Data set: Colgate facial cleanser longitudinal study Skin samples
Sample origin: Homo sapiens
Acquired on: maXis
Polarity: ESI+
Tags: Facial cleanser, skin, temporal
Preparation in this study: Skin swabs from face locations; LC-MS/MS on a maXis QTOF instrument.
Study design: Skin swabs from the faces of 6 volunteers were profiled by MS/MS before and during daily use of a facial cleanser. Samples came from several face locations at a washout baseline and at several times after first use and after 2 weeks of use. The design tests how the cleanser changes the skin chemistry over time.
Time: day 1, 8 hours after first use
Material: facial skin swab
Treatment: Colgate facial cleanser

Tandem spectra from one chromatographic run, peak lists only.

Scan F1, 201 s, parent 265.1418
111.044 (31)  125.095 (20)  188.071 (20)  191.108 (20)  223.127 (39)  245.162 (22)  246.162 (21)  249.074 (19)  249.109 (26)  265.143 (100)

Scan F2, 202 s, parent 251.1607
95.086 (6)  121.099 (6)  149.091 (6)  167.113 (6)  175.141 (5)  193.119 (6)  217.041 (4)  233.192 (6)  234.133 (9)  251.159 (100)

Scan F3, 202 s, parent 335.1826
137.058 (6)  155.076 (8)  190.083 (10)  221.106 (10)  238.155 (7)  253.142 (8)  283.082 (6)  333.159 (8)  333.204 (8)  335.180 (100)

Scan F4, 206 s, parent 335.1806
137.094 (10)  155.106 (9)  173.116 (8)  176.071 (10)  181.047 (8)  279.176 (9)  317.161 (9)  333.174 (28)  333.236 (14)  335.184 (100)

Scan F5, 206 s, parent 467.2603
175.042 (7)  277.119 (10)  309.173 (13)  332.153 (9)  365.204 (9)  366.258 (9)  405.229 (9)  448.231 (8)  465.253 (25)  467.261 (100)

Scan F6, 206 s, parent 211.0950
83.084 (12)  108.050 (13)  109.100 (15)  121.096 (21)  124.116 (17)  135.079 (17)  136.082 (14)  149.054 (27)  167.073 (12)  211.091 (100)

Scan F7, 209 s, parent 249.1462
99.043 (7)  122.069 (4)  173.095 (5)  186.136 (4)  189.087 (5)  193.080 (4)  193.098 (6)  213.154 (4)  230.150 (4)  249.146 (100)

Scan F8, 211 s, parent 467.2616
211.107 (13)  226.193 (12)  251.126 (12)  253.136 (18)  274.148 (12)  409.215 (21)  447.246 (15)  450.217 (15)  465.245 (44)  467.265 (100)

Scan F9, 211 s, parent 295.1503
163.154 (17)  195.108 (23)  203.112 (19)  211.092 (21)  275.112 (17)  277.151 (30)  277.182 (20)  293.174 (23)  293.209 (21)  295.150 (100)

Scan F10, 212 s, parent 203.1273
87.045 (12)  93.071 (16)  111.080 (11)  139.105 (3)  145.089 (6)  145.106 (6)  167.106 (13)  203.129 (100)

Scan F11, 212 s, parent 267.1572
127.074 (9)  149.138 (8)  180.097 (8)  209.155 (8)  231.092 (9)  231.137 (8)  249.143 (7)  251.117 (6)  265.181 (7)  267.155 (100)

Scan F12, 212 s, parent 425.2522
138.064 (26)  149.099 (44)  151.036 (25)  166.090 (24)  181.052 (25)  211.128 (26)  231.098 (25)  349.087 (25)  423.231 (68)  425.253 (100)

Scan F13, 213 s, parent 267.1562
98.109 (5)  165.159 (6)  205.090 (5)  209.111 (6)  219.138 (7)  231.131 (7)  233.153 (11)  248.110 (5)  249.149 (10)  267.156 (100)

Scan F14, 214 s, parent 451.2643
167.075 (8)  267.161 (8)  295.147 (7)  301.105 (5)  303.085 (6)  431.249 (6)  433.259 (8)  449.252 (31)  449.294 (8)  451.265 (100)

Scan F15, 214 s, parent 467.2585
149.063 (12)  150.061 (9)  165.095 (10)  169.130 (11)  251.123 (11)  281.135 (10)  393.213 (11)  409.223 (13)  465.247 (64)  467.260 (100)

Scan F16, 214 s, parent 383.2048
123.043 (72)  159.077 (80)  212.136 (59)  213.035 (57)  245.074 (61)  305.174 (98)  365.221 (68)  365.282 (54)  381.197 (100)  381.229 (91)

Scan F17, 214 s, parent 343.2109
107.088 (20)  155.111 (32)  163.070 (62)  167.065 (20)  167.109 (21)  173.099 (23)  181.049 (100)  182.048 (23)  227.133 (22)  275.170 (20)

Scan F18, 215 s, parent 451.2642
147.050 (5)  177.051 (7)  225.072 (6)  275.124 (5)  307.149 (6)  349.179 (6)  431.252 (5)  449.196 (10)  449.249 (34)  451.266 (100)

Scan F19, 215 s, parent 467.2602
195.104 (15)  251.126 (15)  265.143 (15)  309.171 (15)  352.189 (14)  354.182 (15)  449.224 (15)  451.268 (16)  465.246 (62)  467.260 (100)

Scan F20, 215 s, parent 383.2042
123.038 (36)  186.108 (29)  193.084 (35)  265.143 (33)  319.122 (34)  345.235 (29)  365.241 (36)  381.187 (100)  381.223 (78)  383.204 (96)

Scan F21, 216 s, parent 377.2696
167.046 (54)  177.090 (83)  187.109 (89)  193.090 (100)  203.067 (65)  266.142 (67)  297.110 (60)  321.249 (56)  329.217 (69)  359.253 (69)

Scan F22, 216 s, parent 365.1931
97.062 (13)  167.071 (11)  251.129 (14)  264.115 (11)  265.139 (12)  307.156 (11)  349.201 (13)  363.177 (34)  363.210 (33)  365.190 (100)

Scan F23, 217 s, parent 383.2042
123.042 (23)  124.052 (29)  127.076 (31)  151.038 (23)  267.153 (26)  274.067 (22)  363.227 (26)  381.187 (38)  381.225 (67)  383.201 (100)

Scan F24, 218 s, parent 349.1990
109.065 (5)  179.099 (4)  211.140 (4)  223.144 (5)  300.074 (4)  313.160 (9)  315.213 (4)  332.183 (5)  347.165 (7)  349.198 (100)

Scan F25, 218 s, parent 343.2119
105.035 (27)  137.059 (29)  163.075 (100)  166.061 (23)  177.093 (50)  207.142 (33)  221.116 (29)  289.182 (40)  325.204 (24)  343.208 (31)

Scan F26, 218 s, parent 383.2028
107.083 (15)  123.038 (18)  133.084 (11)  211.093 (14)  282.174 (12)  335.147 (12)  365.186 (17)  381.187 (20)  381.222 (25)  383.206 (100)

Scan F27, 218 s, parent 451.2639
111.085 (6)  153.094 (5)  193.087 (6)  249.150 (7)  293.210 (7)  330.058 (5)  335.175 (8)  433.257 (10)  449.253 (9)  451.268 (100)

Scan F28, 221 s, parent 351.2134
148.049 (6)  153.089 (8)  185.101 (7)  211.129 (25)  305.172 (6)  315.202 (7)  333.159 (6)  335.228 (6)  349.198 (49)  351.212 (100)

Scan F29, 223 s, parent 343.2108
109.068 (17)  163.077 (100)  173.057 (17)  181.051 (82)  192.157 (17)  221.126 (19)  289.177 (17)  291.186 (21)  319.197 (19)  325.098 (16)

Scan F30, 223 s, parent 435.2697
101.058 (9)  127.074 (8)  179.071 (10)  183.100 (15)  209.087 (18)  271.102 (8)  303.084 (9)  417.150 (9)  433.261 (37)  435.267 (100)

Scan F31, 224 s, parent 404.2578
119.083 (100)  123.041 (63)  165.093 (69)  217.136 (81)  241.190 (75)  244.157 (76)  305.108 (69)  313.175 (84)  331.189 (63)  387.260 (70)

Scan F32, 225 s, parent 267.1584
95.051 (8)  109.026 (9)  139.107 (7)  183.094 (7)  221.121 (11)  248.247 (8)  249.141 (11)  251.128 (7)  251.161 (7)  267.155 (100)

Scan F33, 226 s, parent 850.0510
131.051 (10)  171.993 (14)  235.098 (15)  267.093 (11)  297.169 (12)  563.971 (16)  675.992 (15)  807.988 (100)  808.998 (29)  850.039 (39)

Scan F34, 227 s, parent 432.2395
95.050 (76)  131.093 (74)  143.106 (81)  221.077 (100)  231.098 (64)  243.122 (64)  351.221 (65)  377.265 (76)  381.250 (80)  432.234 (82)

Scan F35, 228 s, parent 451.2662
169.073 (7)  181.151 (9)  227.121 (7)  263.052 (8)  335.168 (10)  401.113 (7)  431.139 (7)  433.262 (11)  449.254 (61)  451.270 (100)

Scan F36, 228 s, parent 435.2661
133.104 (27)  139.106 (30)  171.113 (30)  224.070 (30)  231.121 (36)  281.130 (65)  397.243 (32)  416.243 (32)  417.247 (37)  433.247 (100)

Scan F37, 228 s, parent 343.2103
106.037 (27)  115.072 (27)  163.076 (100)  181.044 (29)  183.104 (28)  209.114 (26)  287.126 (29)  289.183 (30)  305.170 (35)  311.224 (33)

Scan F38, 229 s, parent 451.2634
203.105 (5)  230.121 (6)  245.143 (5)  250.108 (6)  253.145 (5)  265.150 (9)  378.201 (5)  433.257 (6)  449.242 (25)  451.269 (100)

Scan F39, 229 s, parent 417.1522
167.069 (40)  181.051 (32)  191.068 (100)  213.112 (19)  233.087 (25)  263.090 (24)  268.108 (18)  283.088 (23)  365.230 (27)  385.127 (39)

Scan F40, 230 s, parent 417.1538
137.056 (16)  167.068 (48)  181.042 (39)  191.067 (100)  245.131 (24)  278.089 (20)  307.177 (17)  385.125 (33)  399.155 (18)  417.152 (30)

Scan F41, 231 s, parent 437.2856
177.058 (6)  217.163 (7)  228.115 (8)  267.159 (6)  384.222 (6)  419.290 (6)  421.232 (8)  435.237 (25)  435.280 (23)  437.287 (100)

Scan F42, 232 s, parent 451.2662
165.090 (8)  183.101 (12)  185.084 (12)  267.088 (9)  393.220 (11)  431.243 (12)  433.251 (10)  449.254 (52)  449.290 (18)  451.264 (100)

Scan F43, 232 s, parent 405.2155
213.108 (25)  215.125 (26)  217.145 (26)  227.130 (27)  245.135 (35)  367.227 (44)  387.201 (29)  387.218 (28)  403.136 (30)  405.219 (100)

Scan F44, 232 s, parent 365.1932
147.087 (18)  167.071 (35)  179.104 (16)  207.133 (17)  230.063 (18)  268.161 (22)  285.151 (17)  331.200 (15)  363.198 (37)  365.190 (100)

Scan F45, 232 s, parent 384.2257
99.044 (100)  181.081 (29)  189.168 (29)  209.081 (31)  227.141 (26)  283.153 (28)  309.133 (26)  339.121 (36)  349.161 (28)  365.243 (26)

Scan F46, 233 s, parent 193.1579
94.072 (16)  119.087 (83)  135.115 (93)  136.123 (16)  161.058 (5)  174.121 (14)  175.149 (45)  193.156 (100)

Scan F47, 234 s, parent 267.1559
161.133 (9)  171.123 (9)  172.067 (7)  188.160 (7)  195.108 (8)  206.157 (8)  216.104 (6)  229.082 (8)  231.133 (10)  267.156 (100)

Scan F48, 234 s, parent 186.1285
81.067 (20)  95.084 (14)  97.102 (91)  107.087 (100)  111.081 (15)  125.095 (81)  135.084 (16)  153.096 (20)  158.977 (18)  163.113 (45)

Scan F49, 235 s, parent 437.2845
161.092 (4)  180.113 (5)  222.082 (4)  233.067 (5)  291.153 (4)  417.188 (5)  420.252 (4)  435.197 (8)  435.266 (32)  437.284 (100)

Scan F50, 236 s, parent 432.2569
170.117 (100)  223.130 (19)  244.155 (31)  245.132 (19)  251.154 (23)  343.257 (21)  387.235 (19)  395.229 (23)  414.255 (50)  432.257 (47)

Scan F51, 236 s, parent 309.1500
109.098 (22)  124.037 (18)  155.103 (18)  162.064 (22)  171.119 (21)  178.075 (19)  275.202 (33)  291.198 (36)  307.152 (20)  309.148 (100)

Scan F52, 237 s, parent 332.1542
137.060 (79)  149.061 (100)  167.070 (77)  171.045 (57)  199.151 (52)  213.094 (63)  235.097 (68)  235.142 (55)  295.086 (56)  310.155 (54)

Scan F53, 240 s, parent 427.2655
95.085 (19)  99.041 (15)  127.070 (12)  149.096 (13)  177.057 (21)  193.115 (13)  287.164 (14)  365.128 (12)  371.167 (12)  427.265 (100)

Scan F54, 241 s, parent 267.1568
163.110 (13)  178.996 (11)  179.106 (14)  205.088 (16)  206.172 (14)  222.151 (11)  231.133 (12)  251.172 (16)  265.242 (14)  267.159 (100)

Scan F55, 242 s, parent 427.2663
99.050 (25)  125.096 (32)  143.072 (28)  157.103 (27)  190.064 (29)  227.165 (36)  259.207 (28)  349.205 (26)  425.230 (32)  427.264 (100)

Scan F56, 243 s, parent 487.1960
109.066 (7)  177.060 (10)  178.062 (7)  181.095 (8)  249.145 (8)  261.113 (48)  315.080 (7)  325.143 (100)  326.149 (19)  485.243 (24)

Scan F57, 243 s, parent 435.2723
209.078 (3)  227.121 (4)  231.115 (4)  245.137 (6)  401.223 (5)  415.232 (4)  417.263 (4)  433.234 (4)  433.268 (5)  435.270 (100)

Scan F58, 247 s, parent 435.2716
115.077 (5)  143.112 (5)  159.115 (5)  335.183 (5)  377.184 (5)  415.236 (5)  417.243 (6)  433.206 (7)  433.263 (12)  435.271 (100)

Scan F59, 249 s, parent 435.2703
187.146 (4)  267.155 (6)  335.177 (5)  377.240 (7)  416.141 (4)  417.250 (7)  418.259 (4)  433.213 (7)  433.267 (5)  435.270 (100)

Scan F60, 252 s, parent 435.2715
150.137 (4)  249.107 (4)  271.211 (5)  281.136 (4)  291.197 (5)  417.260 (12)  418.257 (4)  433.219 (7)  433.260 (15)  435.273 (100)

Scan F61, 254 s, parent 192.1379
119.051 (10)  133.066 (12)  192.140 (100)

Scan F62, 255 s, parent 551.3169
184.072 (97)  306.213 (21)  307.119 (36)  309.130 (27)  309.168 (29)  335.183 (23)  359.139 (21)  535.327 (21)  548.291 (23)  549.297 (100)

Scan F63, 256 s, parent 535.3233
149.132 (9)  305.203 (8)  307.169 (9)  335.185 (12)  416.244 (8)  417.227 (8)  419.240 (29)  532.315 (10)  533.306 (38)  535.325 (100)

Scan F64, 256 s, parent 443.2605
95.049 (51)  100.048 (45)  111.079 (49)  149.097 (39)  212.130 (37)  293.218 (35)  378.861 (45)  410.258 (53)  441.224 (41)  443.260 (100)

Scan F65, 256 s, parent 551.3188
149.056 (20)  184.072 (22)  249.146 (17)  335.188 (19)  337.190 (21)  435.235 (20)  437.235 (17)  549.311 (69)  549.382 (24)  551.324 (100)

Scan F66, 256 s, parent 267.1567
99.083 (14)  105.112 (12)  153.055 (15)  177.095 (13)  181.123 (10)  193.154 (9)  231.172 (10)  232.147 (11)  249.187 (15)  267.153 (100)

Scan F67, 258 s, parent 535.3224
183.080 (9)  187.120 (9)  252.134 (13)  309.173 (14)  319.184 (9)  365.135 (9)  497.294 (13)  517.293 (10)  533.316 (49)  535.320 (100)

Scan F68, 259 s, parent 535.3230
207.106 (11)  207.144 (11)  293.203 (11)  317.174 (14)  338.344 (17)  377.205 (11)  517.326 (13)  519.327 (17)  533.317 (47)  535.325 (100)

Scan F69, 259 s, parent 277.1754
111.082 (33)  125.100 (32)  153.087 (44)  165.069 (32)  173.124 (30)  187.107 (46)  203.107 (30)  217.141 (100)  233.135 (50)  241.132 (30)

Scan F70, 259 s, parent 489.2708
113.097 (52)  171.142 (49)  183.106 (53)  217.143 (55)  233.076 (70)  245.136 (58)  301.166 (50)  341.138 (64)  469.278 (52)  487.225 (100)

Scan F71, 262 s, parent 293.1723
101.060 (26)  111.084 (25)  158.114 (31)  164.112 (29)  165.083 (24)  235.128 (68)  237.110 (25)  291.157 (34)  291.212 (24)  293.171 (100)

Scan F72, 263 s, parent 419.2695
125.067 (30)  168.071 (48)  191.066 (72)  195.137 (38)  227.137 (40)  259.155 (46)  335.212 (35)  402.265 (59)  417.226 (37)  419.271 (100)

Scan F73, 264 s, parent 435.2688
167.067 (6)  221.112 (6)  273.191 (7)  317.173 (7)  325.245 (6)  417.236 (7)  418.266 (10)  419.274 (6)  433.252 (45)  435.270 (100)

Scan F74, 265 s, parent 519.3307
169.047 (22)  179.100 (22)  231.114 (23)  279.152 (31)  295.095 (33)  311.218 (22)  365.145 (21)  485.305 (25)  517.282 (49)  517.314 (100)

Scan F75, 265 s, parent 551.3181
99.041 (25)  150.124 (19)  177.060 (24)  184.071 (44)  335.176 (30)  359.147 (25)  522.716 (18)  549.302 (100)  549.374 (22)  551.318 (73)

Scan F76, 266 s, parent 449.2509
123.044 (15)  181.090 (14)  277.145 (15)  287.156 (22)  323.200 (14)  351.218 (14)  433.264 (16)  447.229 (20)  447.279 (33)  449.249 (100)

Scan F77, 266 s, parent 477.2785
143.107 (21)  165.092 (24)  189.129 (24)  235.087 (29)  269.145 (20)  305.134 (29)  305.186 (21)  364.214 (23)  475.217 (21)  475.264 (100)

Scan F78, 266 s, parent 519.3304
101.066 (51)  107.089 (32)  125.099 (35)  161.059 (50)  181.056 (44)  181.124 (40)  249.113 (45)  503.343 (33)  517.274 (100)  517.311 (56)

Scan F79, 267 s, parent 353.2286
109.058 (7)  122.109 (8)  141.098 (8)  163.112 (7)  184.069 (7)  196.989 (7)  197.122 (7)  247.162 (8)  351.213 (65)  353.227 (100)

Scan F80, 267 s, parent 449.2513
139.048 (9)  183.106 (7)  193.118 (7)  291.119 (7)  293.151 (7)  307.155 (8)  351.221 (7)  429.234 (12)  447.278 (10)  449.250 (100)

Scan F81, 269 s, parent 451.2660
138.065 (20)  221.118 (17)  247.133 (17)  259.094 (18)  295.155 (21)  351.216 (23)  433.314 (19)  449.210 (24)  449.253 (100)  451.268 (99)

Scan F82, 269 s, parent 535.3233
177.056 (16)  218.096 (11)  261.105 (12)  291.159 (10)  307.121 (11)  385.156 (10)  399.210 (10)  437.265 (17)  533.311 (88)  535.323 (100)

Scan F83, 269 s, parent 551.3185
99.045 (11)  157.100 (17)  184.075 (28)  203.066 (12)  227.083 (12)  335.181 (11)  362.193 (11)  549.305 (73)  549.373 (34)  551.311 (100)

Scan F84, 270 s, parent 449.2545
140.080 (20)  167.092 (18)  181.122 (21)  183.105 (21)  245.135 (20)  267.150 (19)  351.217 (28)  431.245 (24)  447.251 (28)  449.254 (100)

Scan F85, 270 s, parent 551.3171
137.055 (22)  184.074 (54)  229.123 (15)  249.137 (23)  265.142 (18)  335.184 (35)  337.158 (15)  549.312 (87)  549.377 (97)  551.317 (100)

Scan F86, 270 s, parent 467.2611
105.070 (38)  193.119 (41)  196.068 (36)  212.155 (37)  243.127 (37)  249.145 (39)  449.276 (39)  451.256 (51)  465.264 (100)  467.263 (97)

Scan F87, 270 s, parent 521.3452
99.045 (8)  143.103 (8)  175.076 (8)  182.067 (7)  197.130 (9)  211.150 (7)  450.304 (7)  519.290 (31)  519.319 (28)  521.342 (100)

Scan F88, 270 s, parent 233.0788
146.045 (28)  163.070 (12)  171.072 (29)  192.996 (5)  215.127 (18)  222.113 (27)  233.081 (100)

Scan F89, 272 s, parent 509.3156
90.056 (25)  216.103 (20)  225.141 (25)  267.153 (26)  339.188 (25)  363.213 (22)  493.294 (27)  507.244 (33)  507.262 (35)  509.314 (100)

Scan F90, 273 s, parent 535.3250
101.023 (8)  166.088 (8)  191.102 (9)  211.126 (9)  237.167 (11)  305.137 (10)  417.228 (8)  445.182 (8)  533.303 (62)  535.320 (100)

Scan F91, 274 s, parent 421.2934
106.073 (6)  147.124 (10)  163.082 (6)  171.138 (8)  262.107 (7)  263.122 (8)  361.223 (6)  419.236 (22)  419.277 (43)  421.291 (100)

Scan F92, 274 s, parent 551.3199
143.071 (16)  335.185 (21)  338.104 (19)  435.229 (19)  515.320 (18)  535.338 (20)  548.334 (21)  549.311 (36)  549.375 (100)  551.318 (69)

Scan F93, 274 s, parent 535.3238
171.127 (9)  226.084 (11)  267.149 (15)  281.093 (11)  317.235 (12)  333.200 (18)  335.213 (13)  533.233 (10)  533.306 (76)  535.328 (100)

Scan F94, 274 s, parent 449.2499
197.134 (31)  203.133 (32)  223.099 (52)  238.116 (37)  259.155 (41)  279.170 (30)  306.210 (33)  343.131 (38)  429.247 (37)  447.241 (100)

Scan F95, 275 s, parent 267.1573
153.087 (9)  176.149 (8)  187.148 (9)  228.150 (8)  249.104 (9)  249.149 (21)  251.202 (18)  265.148 (8)  265.183 (8)  267.154 (100)

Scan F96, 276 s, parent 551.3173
107.083 (18)  249.145 (17)  251.125 (24)  335.184 (76)  548.295 (26)  548.349 (25)  549.266 (21)  549.313 (59)  549.371 (65)  551.311 (100)

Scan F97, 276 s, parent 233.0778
129.088 (18)  161.124 (11)  231.004 (22)  233.074 (100)

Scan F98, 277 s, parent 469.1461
147.077 (17)  175.044 (17)  228.131 (18)  263.162 (14)  266.143 (22)  267.154 (14)  277.186 (14)  343.294 (16)  450.207 (17)  469.148 (100)

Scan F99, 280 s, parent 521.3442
127.114 (12)  129.051 (9)  177.056 (11)  227.131 (10)  238.123 (9)  377.218 (11)  502.323 (10)  519.283 (31)  519.328 (65)  521.346 (100)

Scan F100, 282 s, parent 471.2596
163.110 (26)  171.103 (24)  189.111 (20)  227.128 (100)  245.135 (91)  261.189 (18)  283.151 (30)  453.246 (40)  454.244 (46)  469.274 (19)

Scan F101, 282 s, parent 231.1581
95.085 (8)  111.120 (10)  121.107 (15)  139.112 (11)  179.105 (6)  185.121 (6)  185.158 (9)  195.137 (9)  213.145 (6)  231.161 (100)

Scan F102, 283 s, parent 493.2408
95.082 (12)  167.111 (13)  249.111 (23)  249.152 (23)  267.120 (18)  305.135 (25)  475.296 (13)  491.260 (25)  491.298 (16)  493.240 (100)

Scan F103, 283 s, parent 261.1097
163.038 (7)  184.075 (5)  201.156 (5)  221.120 (14)  244.141 (4)  259.203 (11)  261.106 (100)

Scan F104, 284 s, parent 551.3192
251.124 (43)  307.146 (16)  311.203 (15)  335.182 (21)  365.146 (16)  461.323 (15)  548.299 (20)  549.303 (67)  549.388 (25)  551.313 (100)

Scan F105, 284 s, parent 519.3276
169.051 (8)  191.108 (8)  267.154 (8)  345.205 (9)  401.235 (9)  481.249 (8)  503.298 (10)  517.270 (16)  517.310 (35)  519.322 (100)

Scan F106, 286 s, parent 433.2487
225.106 (43)  227.126 (47)  231.132 (38)  232.116 (33)  245.140 (38)  246.139 (32)  314.175 (89)  396.281 (44)  431.242 (100)  431.271 (48)

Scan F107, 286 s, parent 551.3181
159.120 (28)  278.054 (29)  291.160 (28)  291.200 (29)  335.183 (69)  494.397 (28)  549.260 (39)  549.301 (60)  549.369 (39)  551.318 (100)

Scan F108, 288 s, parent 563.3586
215.178 (24)  227.160 (19)  343.141 (16)  349.215 (16)  363.188 (18)  443.332 (17)  545.358 (16)  561.336 (91)  561.500 (16)  563.358 (100)

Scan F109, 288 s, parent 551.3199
95.093 (26)  110.096 (24)  115.954 (25)  186.064 (24)  203.106 (32)  401.238 (26)  409.226 (27)  549.312 (68)  549.375 (89)  551.314 (100)

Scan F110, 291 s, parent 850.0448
163.107 (8)  199.136 (7)  227.920 (9)  247.929 (7)  272.257 (38)  285.109 (8)  655.971 (9)  807.993 (100)  809.012 (15)  850.045 (71)

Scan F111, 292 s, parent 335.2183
193.094 (9)  207.104 (4)  219.207 (3)  221.124 (3)  235.169 (3)  251.175 (3)  315.122 (3)  316.275 (3)  333.218 (4)  335.217 (100)

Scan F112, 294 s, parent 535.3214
184.075 (44)  261.113 (19)  309.161 (19)  345.203 (18)  375.218 (23)  393.228 (21)  419.251 (23)  533.307 (83)  533.371 (21)  535.325 (100)

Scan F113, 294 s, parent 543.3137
111.116 (37)  141.053 (36)  163.110 (35)  184.139 (36)  189.129 (36)  316.278 (100)  372.237 (42)  541.288 (47)  541.320 (53)  543.317 (77)

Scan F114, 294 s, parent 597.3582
107.085 (34)  248.073 (23)  264.240 (23)  316.286 (34)  542.391 (24)  594.338 (24)  594.395 (31)  595.292 (50)  595.346 (87)  597.356 (100)

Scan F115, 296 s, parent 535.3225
99.045 (14)  166.088 (14)  177.055 (12)  237.113 (11)  241.160 (14)  249.153 (12)  325.152 (11)  533.303 (61)  533.387 (33)  535.327 (100)

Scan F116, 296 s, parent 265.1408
161.102 (9)  163.071 (12)  167.104 (12)  182.107 (15)  238.102 (13)  246.215 (11)  247.178 (13)  253.071 (10)  265.139 (100)

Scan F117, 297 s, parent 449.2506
125.098 (40)  153.085 (46)  227.126 (35)  233.123 (43)  235.127 (35)  387.220 (42)  393.224 (33)  447.221 (36)  447.274 (35)  449.251 (100)

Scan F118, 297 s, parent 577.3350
189.162 (31)  191.101 (35)  227.127 (33)  363.204 (41)  393.225 (27)  401.215 (41)  403.210 (39)  437.273 (28)  575.333 (73)  577.338 (100)
